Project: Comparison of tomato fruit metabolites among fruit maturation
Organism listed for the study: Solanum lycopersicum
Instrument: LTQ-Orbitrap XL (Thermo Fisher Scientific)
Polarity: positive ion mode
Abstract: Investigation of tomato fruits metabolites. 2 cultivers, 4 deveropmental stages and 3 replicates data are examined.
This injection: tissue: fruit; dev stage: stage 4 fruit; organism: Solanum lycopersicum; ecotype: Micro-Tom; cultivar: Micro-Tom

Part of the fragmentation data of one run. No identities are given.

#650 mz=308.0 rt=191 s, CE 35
{mz=248.8 int=214; mz=251.1 int=514; mz=254.7 int=272; mz=262.0 int=999; mz=263.1 int=521; mz=266.8 int=634; mz=271.3 int=296; mz=291.2 int=547}

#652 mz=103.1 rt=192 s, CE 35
{mz=102.5 int=999; mz=103.5 int=223}

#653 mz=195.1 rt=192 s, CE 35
{mz=194.6 int=999}

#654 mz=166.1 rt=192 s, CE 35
{mz=165.6 int=999; mz=166.6 int=20}

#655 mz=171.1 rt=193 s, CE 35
{mz=153.8 int=999}

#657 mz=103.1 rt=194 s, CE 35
{mz=102.5 int=999; mz=103.5 int=241}

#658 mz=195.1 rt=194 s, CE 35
{mz=176.8 int=999}

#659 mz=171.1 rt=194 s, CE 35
{mz=170.6 int=999; mz=171.6 int=46}

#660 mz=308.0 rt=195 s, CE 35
{mz=194.8 int=82; mz=290.7 int=999; mz=291.8 int=37}

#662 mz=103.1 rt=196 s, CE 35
{mz=102.5 int=999; mz=103.5 int=202}

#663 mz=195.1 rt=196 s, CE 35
{mz=192.8 int=999}

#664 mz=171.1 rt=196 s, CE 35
{mz=124.8 int=999}

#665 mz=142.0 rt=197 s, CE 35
{mz=141.5 int=999}

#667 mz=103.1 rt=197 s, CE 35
{mz=102.5 int=999; mz=103.5 int=160}

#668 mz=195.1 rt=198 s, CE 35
{mz=148.9 int=999}

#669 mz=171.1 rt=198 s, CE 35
{mz=170.7 int=999}

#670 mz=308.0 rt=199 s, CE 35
{mz=236.1 int=210; mz=248.8 int=397; mz=265.2 int=70; mz=266.8 int=999; mz=272.0 int=488; mz=272.9 int=727; mz=284.3 int=122; mz=287.1 int=837; mz=298.2 int=686}

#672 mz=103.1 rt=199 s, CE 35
{mz=102.5 int=999}

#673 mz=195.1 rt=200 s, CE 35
{mz=166.9 int=1; mz=194.7 int=999}

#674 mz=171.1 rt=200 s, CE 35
{mz=162.2 int=999}

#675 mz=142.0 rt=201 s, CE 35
{mz=141.5 int=999}

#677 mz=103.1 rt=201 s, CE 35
{mz=102.5 int=999}

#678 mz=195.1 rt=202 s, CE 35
{mz=153.8 int=999}

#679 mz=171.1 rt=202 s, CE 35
{mz=170.6 int=999; mz=171.6 int=52}

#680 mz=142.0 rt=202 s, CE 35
{mz=141.5 int=999}

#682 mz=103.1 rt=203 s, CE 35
{mz=102.5 int=999; mz=103.6 int=131}

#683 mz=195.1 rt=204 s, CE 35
{mz=194.6 int=999}

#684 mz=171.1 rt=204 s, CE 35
{mz=170.6 int=999; mz=171.5 int=63}

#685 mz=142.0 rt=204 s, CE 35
{mz=141.5 int=999}

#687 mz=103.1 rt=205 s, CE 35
{mz=102.6 int=999; mz=103.6 int=98}

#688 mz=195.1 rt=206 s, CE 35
{mz=176.9 int=999}

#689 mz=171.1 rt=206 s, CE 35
{mz=170.7 int=999}

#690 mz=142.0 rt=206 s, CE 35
{mz=141.5 int=999}

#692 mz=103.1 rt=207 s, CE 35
{mz=102.5 int=999; mz=103.6 int=96}

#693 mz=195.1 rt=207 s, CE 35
{mz=194.6 int=999}

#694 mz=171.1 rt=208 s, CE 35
{mz=170.7 int=999; mz=171.6 int=39}

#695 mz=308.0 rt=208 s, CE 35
{mz=249.3 int=582; mz=265.3 int=999}

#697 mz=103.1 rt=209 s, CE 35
{mz=102.5 int=999; mz=103.6 int=220}

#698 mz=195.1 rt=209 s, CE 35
{mz=194.6 int=999}

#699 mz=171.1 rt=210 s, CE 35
{mz=170.7 int=999; mz=171.6 int=35}

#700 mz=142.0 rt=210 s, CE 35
{mz=141.5 int=999}

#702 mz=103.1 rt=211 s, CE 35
{mz=102.5 int=999; mz=103.5 int=146}

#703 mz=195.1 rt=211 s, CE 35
{mz=194.6 int=999}

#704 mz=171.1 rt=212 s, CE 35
{mz=125.0 int=999}

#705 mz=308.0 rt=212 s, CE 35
{mz=154.8 int=204; mz=235.0 int=148; mz=279.7 int=410; mz=288.9 int=999; mz=298.8 int=270}

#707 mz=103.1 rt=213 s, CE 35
{mz=102.5 int=999; mz=103.5 int=157}

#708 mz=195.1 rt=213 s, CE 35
{mz=113.1 int=758; mz=176.9 int=999}

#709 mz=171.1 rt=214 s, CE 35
{mz=110.9 int=409; mz=155.0 int=999}

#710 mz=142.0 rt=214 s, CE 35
{mz=141.5 int=999}

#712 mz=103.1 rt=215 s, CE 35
{mz=102.5 int=999; mz=103.5 int=133}

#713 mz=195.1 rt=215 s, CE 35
{mz=194.6 int=999}

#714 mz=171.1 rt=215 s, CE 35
{mz=170.6 int=999; mz=171.6 int=35}

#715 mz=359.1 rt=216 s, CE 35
{mz=110.9 int=19; mz=194.9 int=17; mz=238.9 int=75; mz=254.8 int=46; mz=260.8 int=121; mz=261.9 int=132; mz=267.9 int=18; mz=322.7 int=35; mz=340.7 int=999; mz=341.8 int=121; mz=349.7 int=46; mz=350.7 int=16}

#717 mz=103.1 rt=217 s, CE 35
{mz=102.5 int=999; mz=103.6 int=129}

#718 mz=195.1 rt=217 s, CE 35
{mz=176.8 int=999}

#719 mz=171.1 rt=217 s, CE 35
{mz=152.9 int=999}

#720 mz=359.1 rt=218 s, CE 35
{mz=108.9 int=23; mz=168.8 int=21; mz=171.0 int=38; mz=254.7 int=44; mz=258.9 int=21; mz=261.8 int=46; mz=270.3 int=26; mz=281.8 int=26; mz=294.1 int=27; mz=294.7 int=37; mz=312.3 int=87; mz=313.1 int=93; mz=313.8 int=13; mz=317.7 int=79; mz=323.1 int=27; mz=340.7 int=999; mz=341.7 int=231}

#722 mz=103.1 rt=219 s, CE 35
{mz=102.6 int=999; mz=103.6 int=130}

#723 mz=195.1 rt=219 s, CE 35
{mz=194.7 int=999}

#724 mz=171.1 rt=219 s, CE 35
{mz=170.7 int=999}

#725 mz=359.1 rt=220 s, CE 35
{mz=170.8 int=40; mz=175.0 int=15; mz=188.8 int=28; mz=215.0 int=25; mz=222.8 int=73; mz=226.8 int=35; mz=260.9 int=449; mz=280.9 int=16; mz=281.7 int=45; mz=298.8 int=193; mz=312.7 int=58; mz=313.7 int=128; mz=317.9 int=16; mz=322.8 int=116; mz=323.8 int=34; mz=326.7 int=15; mz=340.7 int=999; mz=347.9 int=49}

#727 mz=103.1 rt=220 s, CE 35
{mz=102.5 int=999; mz=103.5 int=151}

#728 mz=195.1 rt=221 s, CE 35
{mz=194.7 int=999}

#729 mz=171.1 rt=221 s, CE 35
{mz=168.1 int=999}

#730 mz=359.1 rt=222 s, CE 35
{mz=227.1 int=16; mz=255.1 int=12; mz=257.0 int=25; mz=260.7 int=394; mz=261.9 int=43; mz=282.0 int=16; mz=300.8 int=16; mz=304.8 int=31; mz=313.8 int=41; mz=322.9 int=24; mz=338.7 int=13; mz=340.7 int=999; mz=349.8 int=20}

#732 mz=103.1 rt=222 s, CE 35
{mz=102.5 int=999; mz=103.6 int=164}

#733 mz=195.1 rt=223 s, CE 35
{mz=194.6 int=999}

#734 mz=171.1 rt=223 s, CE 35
{mz=170.6 int=999}

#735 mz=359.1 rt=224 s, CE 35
{mz=170.8 int=13; mz=254.8 int=28; mz=274.8 int=13; mz=298.7 int=32; mz=300.7 int=53; mz=302.8 int=17; mz=312.7 int=43; mz=313.7 int=119; mz=328.9 int=41; mz=340.7 int=999; mz=341.8 int=336}

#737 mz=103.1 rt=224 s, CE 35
{mz=102.5 int=999; mz=103.5 int=172}

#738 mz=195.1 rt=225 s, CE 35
{mz=194.6 int=999}

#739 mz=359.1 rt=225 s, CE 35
{mz=172.9 int=22; mz=254.0 int=46; mz=255.0 int=16; mz=260.7 int=299; mz=271.9 int=12; mz=284.3 int=40; mz=298.7 int=40; mz=300.7 int=24; mz=305.0 int=12; mz=313.8 int=124; mz=317.8 int=46; mz=322.8 int=43; mz=325.4 int=21; mz=340.7 int=999; mz=341.8 int=139}

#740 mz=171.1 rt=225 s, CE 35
{mz=170.7 int=999; mz=171.5 int=25}

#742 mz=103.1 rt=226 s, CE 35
{mz=102.5 int=999; mz=103.5 int=168}
